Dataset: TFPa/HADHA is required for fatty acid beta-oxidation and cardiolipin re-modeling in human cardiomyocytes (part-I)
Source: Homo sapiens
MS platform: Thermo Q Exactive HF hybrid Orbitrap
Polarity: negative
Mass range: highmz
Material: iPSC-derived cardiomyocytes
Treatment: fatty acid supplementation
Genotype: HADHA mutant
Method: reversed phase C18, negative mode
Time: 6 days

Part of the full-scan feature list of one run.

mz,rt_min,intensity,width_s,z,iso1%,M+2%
1535.1476,4.62,5.4e4,4,1,40,-
1880.4222,4.62,4.8e4,4,1,72,-
1828.4049,4.62,3.3e4,4,-,-,-
1821.9048,4.62,3.2e4,3,-,-,-
1826.9041,4.62,2.7e4,4,2,112,-
1866.9037,4.62,2.6e4,4,-,-,-
1883.9146,4.62,2.4e4,4,1,104,-
1453.6187,4.62,2.4e4,2,-,-,-
1868.4044,4.62,2.2e4,5,1,118,103
1887.9100,4.62,2.0e4,4,-,-,-
1847.9027,4.62,1.9e4,4,-,-,-
1860.4058,4.62,1.9e4,4,-,-,-
1888.4137,4.62,1.9e4,3,-,-,-
1780.4180,4.62,1.9e4,3,-,-,-
1510.1842,4.62,1.9e4,4,-,-,-
1466.6274,4.62,1.8e4,3,-,-,-
1425.6071,4.62,6.2e4,3,-,-,-
1458.6183,4.62,5.8e4,4,2,148,-
1830.9092,4.62,5.6e4,3,-,-,-
1473.6193,4.62,5.2e4,4,-,-,-
1333.0541,4.62,4.5e4,5,1,93,-
1831.4061,4.62,4.3e4,4,1,59,53
1848.9117,4.62,3.7e4,4,2,194,-
1465.6421,4.62,3.5e4,3,-,-,-
1779.9123,4.62,3.5e4,3,1,35,-
1776.8919,4.62,3.2e4,3,2,262,-
1464.3667,4.62,3.2e4,3,1,96,-
1856.4148,4.62,3.2e4,4,2,149,-
1471.1114,4.62,3.1e4,4,-,-,-
1876.4064,4.62,2.9e4,3,1,108,-
1433.6053,4.62,2.8e4,4,-,-,-
1457.1418,4.62,2.3e4,3,2,222,-
1796.3972,4.62,2.2e4,3,-,-,-
1792.8933,4.62,2.2e4,4,1,44,-
1913.9138,4.62,2.0e4,2,-,-,-
1914.4107,4.62,2.0e4,2,-,-,-
1920.9150,4.62,1.7e4,3,1,112,57
1320.0416,4.62,8.1e4,5,-,-,-
1801.4136,4.62,6.1e4,3,2,172,-
1878.9212,4.62,6.0e4,3,2,129,-
1841.9103,4.62,4.2e4,4,2,173,-
1463.9309,4.62,3.8e4,3,-,-,-
1813.9029,4.62,2.3e4,4,-,-,-
1868.9052,4.62,2.3e4,4,2,114,-
1792.3899,4.62,2.2e4,4,-,-,-
1445.1105,4.62,1.7e4,5,1,85,-
1779.4104,4.63,5.5e4,3,-,-,-
1862.9025,4.63,2.7e4,5,-,-,-
1390.1130,4.63,2.4e4,4,-,-,-
1426.1103,4.63,1.2e5,3,-,-,-
1822.4050,4.63,7.9e4,3,-,-,-
1830.4104,4.63,5.4e4,3,-,-,-
1828.9065,4.63,4.6e4,4,2,130,-
1834.9089,4.63,3.9e4,4,2,192,-
1831.9035,4.63,3.6e4,4,-,-,-
1452.6155,4.63,3.4e4,4,-,-,-
1796.9017,4.63,3.3e4,3,-,-,-
1871.4084,4.63,3.0e4,4,2,146,-
1845.9033,4.63,2.9e4,5,-,-,-
1848.4081,4.63,2.7e4,4,-,-,-
1876.9052,4.63,2.4e4,5,-,-,-
1885.4127,4.63,2.0e4,4,-,-,-
1904.9059,4.63,1.9e4,2,1,96,83
1375.9081,4.63,1.9e4,3,-,-,-
1509.1847,4.63,4.0e4,4,-,-,-
1623.1215,4.63,3.0e4,1,-,-,-
1920.4196,4.63,1.9e4,3,-,-,-
1919.9128,4.63,1.8e4,4,-,-,-
1713.8706,4.63,1.8e4,3,1,54,-
1622.1386,4.64,4.2e4,4,-,-,-
1599.1330,4.64,3.9e4,5,-,-,-
1845.4093,4.64,3.8e4,4,-,-,-
1864.4025,4.64,3.3e4,5,-,-,-
1297.8258,4.64,2.8e4,4,1,38,-
1859.4107,4.64,2.7e4,4,-,-,-
1913.4122,4.64,2.1e4,4,-,-,-
1859.9130,4.64,2.1e4,4,1,76,-
1713.3668,4.64,2.1e4,3,-,-,-
1496.0978,4.64,2.0e4,3,-,-,-
1520.1353,4.64,1.2e5,4,-,-,-
1506.1309,4.64,7.2e4,4,1,49,-
1880.9196,4.64,4.7e4,4,-,-,-
1573.1170,4.64,3.2e4,5,-,-,-
1814.8980,4.64,2.8e4,4,-,-,-
1867.4032,4.64,2.7e4,4,-,-,-
1790.8913,4.64,2.6e4,3,1,86,-
1498.6155,4.64,2.3e4,5,-,-,-
1376.9124,4.64,2.0e4,3,1,74,-
1482.1537,4.64,1.9e4,2,1,59,-
1882.4074,4.64,1.9e4,4,-,-,-
1838.9003,4.64,4.1e4,5,-,-,-
1826.4015,4.64,2.9e4,4,-,-,-
1790.3962,4.64,2.6e4,2,1,97,-
1912.9100,4.64,2.0e4,1,-,-,-
1623.1385,4.64,2.0e4,1,-,-,-
1438.6155,4.65,2.5e4,1,2,142,-
1907.4055,4.65,2.2e4,1,-,-,-
1450.6112,4.65,1.8e4,1,-,-,-
1473.1155,4.65,1.4e5,5,1,77,34
1505.1246,4.65,1.4e5,4,-,-,-
1811.9030,4.65,1.1e5,4,1,45,-
1672.1371,4.65,9.5e4,3,1,101,53
1295.8207,4.65,9.1e4,4,1,76,-
1812.4015,4.65,7.2e4,4,-,-,-
1594.1537,4.65,6.1e4,4,-,-,-
1467.0717,4.65,5.1e4,1,-,-,-
1586.1139,4.65,4.8e4,4,-,-,-
1269.8050,4.65,3.9e4,4,1,76,-
1439.6175,4.65,3.8e4,2,1,38,-
1451.6176,4.65,3.4e4,2,-,-,-
1852.8992,4.65,3.2e4,5,1,82,64
1867.9036,4.65,2.6e4,4,-,-,-
1551.1380,4.65,2.3e4,1,-,-,-
1846.9025,4.65,2.2e4,4,-,-,-
1575.1319,4.65,2.0e4,3,-,-,-
1894.4057,4.65,1.7e4,2,-,-,-
1459.6174,4.66,1.1e5,5,2,153,-
1564.1155,4.66,7.4e4,3,1,112,56
1568.1484,4.66,3.4e4,1,-,-,-
1497.1015,4.66,8.1e4,2,1,96,79
1511.0851,4.66,4.4e4,2,-,-,-
1853.4010,4.66,2.7e4,5,1,93,-
1495.0818,4.66,4.7e4,3,1,70,-
1486.6107,4.66,4.0e4,1,2,121,-
1553.1284,4.66,3.2e4,3,-,-,-
1658.1221,4.66,2.7e4,3,1,112,96
1536.0906,4.66,2.5e4,2,-,-,-
1239.7591,4.66,1.8e4,3,-,-,-
1499.6199,4.67,2.1e4,5,2,136,-
1644.1176,4.67,1.1e5,3,-,-,-
1561.0923,4.67,7.9e4,2,1,103,-
1567.1479,4.67,5.7e4,2,-,-,-
1776.1360,4.67,5.0e4,2,1,102,67
1608.0924,4.67,4.1e4,2,1,97,-
1613.0834,4.67,3.9e4,2,-,-,-
1587.1077,4.67,3.7e4,4,-,-,-
1271.7843,4.67,3.5e4,4,1,74,-
1362.0807,4.67,3.0e4,2,1,87,35
1910.3339,4.67,2.5e4,2,1,105,69
1690.1326,4.67,2.3e4,2,1,86,-
1637.1096,4.67,2.2e4,2,-,-,-
1668.1204,4.67,2.0e4,3,-,-,-
1511.6183,4.67,2.0e4,1,-,-,-
1605.0951,4.67,1.8e4,2,-,-,-
1683.1095,4.67,1.8e4,3,1,110,-
1600.0796,4.68,8.2e4,2,1,89,-
1723.0965,4.68,7.0e4,2,1,91,-
1676.1020,4.68,5.6e4,3,1,68,-
1585.1065,4.68,5.2e4,4,-,-,-
1616.1056,4.68,4.9e4,1,-,-,-
1704.1299,4.68,4.6e4,2,1,36,-
1693.1402,4.68,3.8e4,2,1,104,-
1606.0931,4.68,3.2e4,3,-,-,-
1747.0931,4.68,2.9e4,2,-,-,-
1699.0915,4.68,2.9e4,3,1,89,-
1535.0835,4.68,2.7e4,3,-,-,-
1698.0670,4.68,2.5e4,2,-,-,-
1686.1329,4.68,2.4e4,3,1,63,53
1599.0499,4.68,2.2e4,1,-,-,-
1745.0790,4.68,2.2e4,2,-,-,-
1633.0994,4.68,2.1e4,3,1,104,108
1581.0925,4.68,1.9e4,2,-,-,-
1331.8066,4.68,1.9e4,2,1,79,-
1631.0747,4.68,1.7e4,2,-,-,-
1703.1248,4.68,9.9e4,2,-,-,-
1576.0861,4.68,8.1e4,3,1,106,-
1584.0877,4.68,4.0e4,2,-,-,-
1685.1237,4.68,2.5e4,2,-,-,-
1751.1203,4.68,2.2e4,3,-,-,-
1580.1068,4.68,2.1e4,3,-,-,-
1746.0802,4.68,2.0e4,2,-,-,-
1611.0833,4.68,1.9e4,1,1,110,-
1648.0744,4.69,1.2e5,2,1,110,-
1624.0718,4.69,6.0e4,5,1,88,-
1646.1269,4.69,3.3e4,5,-,-,-
1527.0797,4.69,3.0e4,2,-,-,-
1670.0436,4.69,2.4e4,2,1,133,-
1748.1024,4.69,2.4e4,2,1,86,77
1697.0711,4.69,2.4e4,2,-,-,-
1640.0926,4.69,8.4e4,4,1,90,97
1672.0584,4.69,6.5e4,2,1,99,69
1669.1317,4.69,5.7e4,3,1,82,49
1614.0743,4.69,5.0e4,4,1,98,-
1727.1260,4.69,5.0e4,2,1,89,47
1545.0792,4.69,4.6e4,2,-,-,-
1588.0841,4.69,4.4e4,2,-,-,-
1550.0852,4.69,4.3e4,5,1,77,-
1574.0678,4.69,3.9e4,2,1,83,-
1289.7717,4.69,3.8e4,2,1,67,20
1598.0998,4.69,3.5e4,1,1,112,-
1583.1120,4.69,2.7e4,6,-,-,-
1638.0999,4.69,2.5e4,3,1,97,-
1678.1223,4.69,2.4e4,2,-,-,-
1664.0934,4.69,2.4e4,2,1,94,76
1481.0690,4.69,2.3e4,1,-,-,-
1502.0720,4.69,2.3e4,1,-,-,-
1752.1296,4.69,1.7e4,3,1,59,-
1590.0695,4.69,1.1e5,3,1,101,109
1556.0967,4.69,6.6e4,2,1,91,-
1603.1142,4.69,5.4e4,4,-,-,-
1492.0554,4.69,5.0e4,4,1,61,50
1453.1014,4.69,4.6e4,4,-,-,-
1526.0726,4.69,3.8e4,1,-,-,-
1496.0476,4.69,3.5e4,2,-,-,-
1695.1400,4.69,2.9e4,2,1,61,-
1607.1077,4.69,2.6e4,3,-,-,-
1990.3311,4.69,2.2e4,3,-,-,-
1531.0867,4.69,2.2e4,2,-,-,-
1365.0434,4.70,2.0e4,2,1,100,-
1963.3113,4.70,1.8e4,3,-,-,-
1532.0909,4.70,5.5e4,4,1,85,-
1476.0636,4.70,4.1e4,1,1,81,-
1549.0998,4.71,4.1e4,4,-,-,-
1524.0661,4.71,3.9e4,2,1,62,-
1498.0416,4.71,3.5e4,3,1,74,-
1989.3255,4.71,1.7e4,3,-,-,-
1507.0806,4.71,7.9e4,4,-,-,-
1964.3199,4.71,2.1e4,4,-,-,-
1539.5920,4.72,1.8e4,1,-,-,-
1546.1043,4.72,1.3e5,6,1,92,53
1506.0751,4.72,8.2e4,3,-,-,-
1913.2954,4.72,7.6e4,3,1,116,70
1446.0326,4.72,7.3e4,3,1,84,76
1853.8681,4.72,6.7e4,2,1,97,77
1553.0804,4.72,4.9e4,4,-,-,-
1905.8564,4.72,4.7e4,3,-,-,-
1939.3135,4.72,4.7e4,3,1,107,73
1426.0285,4.72,4.0e4,3,1,88,83
1544.1521,4.72,3.6e4,2,-,-,-
1525.6186,4.72,3.2e4,2,-,-,-
1373.9156,4.72,2.4e4,2,2,144,-
1884.3661,4.72,2.3e4,2,-,-,-
1930.3654,4.72,2.3e4,3,1,98,71
1943.8610,4.72,2.2e4,3,-,-,-
1338.9254,4.72,2.1e4,2,2,162,-
1467.1164,4.72,1.3e5,4,-,-,-
1528.1040,4.72,8.4e4,3,1,87,51
1828.3620,4.72,7.5e4,2,2,163,-
1841.8634,4.72,7.1e4,2,1,106,45
1842.3533,4.72,6.8e4,2,1,81,22
1469.1161,4.72,6.6e4,4,-,-,-
1481.1220,4.72,5.7e4,2,-,-,-
1454.1013,4.72,5.5e4,4,1,56,-
1465.0709,4.72,5.1e4,2,1,53,-
1878.8776,4.72,5.1e4,2,1,108,-
1622.0500,4.72,5.1e4,4,-,-,-
1436.0606,4.72,4.7e4,2,1,102,-
1865.3793,4.72,4.5e4,2,1,117,-
1462.5876,4.72,4.5e4,2,-,-,-
1514.6057,4.72,4.4e4,2,-,-,-
1502.0950,4.72,4.0e4,3,-,-,-
1904.3678,4.72,3.9e4,3,1,153,94
1852.3780,4.72,3.8e4,2,1,129,-
1403.0362,4.72,3.6e4,2,-,-,-
1891.3799,4.72,3.3e4,3,2,129,-
1918.8588,4.72,3.3e4,3,-,-,-
1504.0868,4.72,3.0e4,2,-,-,-
1877.3852,4.72,2.7e4,2,1,117,-
1826.8741,4.72,2.1e4,2,-,-,-
1443.0781,4.72,1.9e4,4,-,-,-
1936.3526,4.72,1.8e4,3,1,114,71
1499.6140,4.73,4.3e4,2,1,135,-
1540.5569,4.73,3.5e4,2,1,57,-
1917.3639,4.73,3.2e4,3,1,104,71
1502.5939,4.73,3.0e4,2,1,51,55
1551.5868,4.73,2.9e4,3,2,227,-
1838.8934,4.73,1.9e4,2,-,-,-
1814.8630,4.73,1.9e4,2,2,150,-
1865.8752,4.73,3.6e4,2,2,147,-
1475.5965,4.73,1.3e5,2,2,137,-
1479.1170,4.73,1.1e5,3,1,98,-
1487.1206,4.73,7.7e4,2,2,141,-
1463.0870,4.73,7.6e4,2,1,80,-
1474.6108,4.73,7.4e4,2,2,104,-
1526.1066,4.73,6.3e4,3,1,102,-
1463.5877,4.73,5.9e4,2,2,104,-
1904.8629,4.73,4.7e4,3,-,-,-
1543.1454,4.73,4.7e4,2,-,-,-
1526.6137,4.73,4.4e4,3,2,145,-
1552.5838,4.73,4.1e4,2,1,56,-
1402.0481,4.73,4.0e4,2,-,-,-
1852.8788,4.73,3.9e4,2,-,-,-
1827.3719,4.73,3.9e4,2,2,147,-
1505.0973,4.73,2.9e4,3,-,-,-
1515.5979,4.73,2.9e4,3,-,-,-
1516.0594,4.73,2.8e4,1,-,-,-
1510.6156,4.73,2.8e4,2,2,131,-
1465.5720,4.73,2.8e4,2,2,99,-
1486.6166,4.73,2.6e4,2,-,-,-
1831.3530,4.73,2.6e4,2,-,-,-
1930.8624,4.73,2.6e4,3,1,72,-
1438.0654,4.73,2.6e4,2,-,-,-
1903.3779,4.73,2.5e4,2,2,122,-
1882.8728,4.73,2.3e4,2,-,-,-
1839.3880,4.73,2.1e4,2,2,196,-
1451.0509,4.73,2.1e4,3,-,-,-
1404.0256,4.73,2.1e4,3,-,-,-
1955.8606,4.73,2.1e4,3,-,-,-
1895.8678,4.73,2.0e4,2,-,-,-
1859.3581,4.73,2.0e4,2,1,118,73
1863.3819,4.73,2.0e4,2,2,119,-
1914.8724,4.73,1.9e4,2,1,152,-
1876.3834,4.73,1.9e4,2,-,-,-
1919.8665,4.73,1.9e4,3,-,-,-
1563.5952,4.73,1.9e4,2,1,125,-
1944.3531,4.73,1.9e4,3,1,90,73
1461.6043,4.73,1.9e4,2,2,119,-
1957.3540,4.73,1.9e4,2,-,-,-
1928.3729,4.73,1.8e4,1,1,131,-
1897.3615,4.73,1.7e4,3,-,-,-
1554.1096,4.74,6.2e4,3,1,76,-
1623.0498,4.74,5.5e4,4,-,-,-
1500.1124,4.74,4.4e4,2,2,132,-
1587.1127,4.74,4.3e4,3,1,129,-
1514.0388,4.74,3.8e4,4,1,83,-
1429.0394,4.74,2.9e4,3,1,71,36
1872.3715,4.74,2.8e4,2,1,58,-
1906.8593,4.74,2.8e4,3,-,-,-
1903.8892,4.74,2.8e4,1,-,-,-
1890.8784,4.74,2.6e4,3,-,-,-
1882.3742,4.74,2.6e4,2,1,79,-
1415.8269,4.74,2.5e4,3,-,-,-
1692.0372,4.74,2.5e4,4,1,100,72
1392.0093,4.74,2.4e4,2,1,93,42
1353.0039,4.74,2.3e4,2,1,83,-
1450.0736,4.74,2.2e4,2,1,62,-
1876.8921,4.74,2.0e4,2,1,107,-
1490.5856,4.74,2.0e4,2,-,-,-
1895.3555,4.74,1.9e4,2,-,-,-
1928.8674,4.74,1.9e4,3,2,127,-
1908.3686,4.74,1.9e4,3,1,93,-
1569.1631,4.74,1.8e4,1,-,-,-
1418.0223,4.74,1.8e4,3,1,124,-
1517.1050,4.74,2.0e4,2,-,-,-
1517.1868,4.74,1.9e4,1,-,-,-
1610.1007,4.74,4.3e4,2,1,93,64
1489.6036,4.74,4.2e4,2,-,-,-
1582.1073,4.74,3.2e4,5,-,-,-
1538.6234,4.74,2.5e4,2,1,132,-
1553.5759,4.74,2.5e4,2,-,-,-
1956.8619,4.74,1.9e4,3,-,-,-
1956.3613,4.74,1.9e4,3,-,-,-
1895.3691,4.74,1.7e4,3,-,-,-
1416.8308,4.74,1.8e4,2,-,-,-
1598.1334,4.75,3.8e4,4,-,-,-
1496.0909,4.75,1.3e5,2,1,83,45
1482.0762,4.75,6.3e4,2,1,81,38
1379.0121,4.75,4.0e4,3,1,97,44
1666.1140,4.75,3.7e4,3,1,111,71
1542.1344,4.75,3.6e4,1,-,-,-
1648.0661,4.75,3.6e4,1,-,-,-
1579.0850,4.75,2.6e4,3,-,-,-
1516.1166,4.75,2.4e4,1,-,-,-
1580.1189,4.76,2.2e4,2,-,-,-
1604.1198,4.76,4.1e4,5,-,-,-
1519.1542,4.76,2.2e4,1,1,138,50
1261.8059,4.76,8.7e4,4,-,-,-
1499.0673,4.76,4.2e4,3,-,-,-
1534.1086,4.76,3.2e4,6,1,88,-
1474.0437,4.76,2.6e4,2,1,60,86
1745.0617,4.76,2.6e4,1,1,87,-
1674.0808,4.76,2.0e4,2,-,-,-
1505.1418,4.76,1.7e4,2,-,-,-
1501.0670,4.76,1.7e4,3,-,-,-
1616.1539,4.76,1.2e5,2,1,102,53
1487.0294,4.76,2.3e4,2,1,89,46
1527.0885,4.76,1.8e4,3,-,-,-
1544.0826,4.77,1.4e5,5,1,105,-
1536.0334,4.77,1.2e5,3,1,90,45
1723.0942,4.77,8.1e4,2,1,86,-
1650.0816,4.77,8.0e4,1,-,-,-
1590.1147,4.77,7.0e4,4,1,111,-
1663.1320,4.77,6.7e4,2,1,109,82
1649.1738,4.77,4.1e4,1,-,-,-
1749.1113,4.77,3.8e4,3,1,98,-
1560.0271,4.77,2.9e4,1,1,99,-
1714.1380,4.77,2.6e4,1,1,122,-
1500.9629,4.77,2.4e4,1,1,76,43
1683.1105,4.77,2.2e4,2,1,102,-
1719.1485,4.77,1.5e5,2,1,82,52
1716.1528,4.77,1.5e5,1,1,84,49
1725.1127,4.77,1.3e5,2,-,-,-
1675.0978,4.77,1.0e5,3,1,93,99
1653.1110,4.77,9.6e4,3,-,-,-
1586.0470,4.77,6.7e4,2,1,61,87
1405.0274,4.77,5.2e4,4,-,-,-
1213.7567,4.77,4.9e4,2,1,78,34
1699.0947,4.77,4.7e4,2,1,88,-
1730.1410,4.77,4.6e4,3,-,-,-
1774.1221,4.77,4.0e4,2,1,110,-
1880.1183,4.77,3.9e4,3,1,110,63
1605.1229,4.77,3.8e4,4,-,-,-
1585.0340,4.77,3.7e4,2,-,-,-
1659.0927,4.77,3.4e4,3,1,101,72
1747.0786,4.77,3.3e4,2,1,76,-
1784.1234,4.77,3.3e4,2,1,53,-
1500.0645,4.77,3.2e4,3,-,-,-
1828.1634,4.77,3.2e4,2,-,-,-
1262.8095,4.77,2.8e4,4,-,-,-
1227.7708,4.77,2.4e4,2,1,64,22
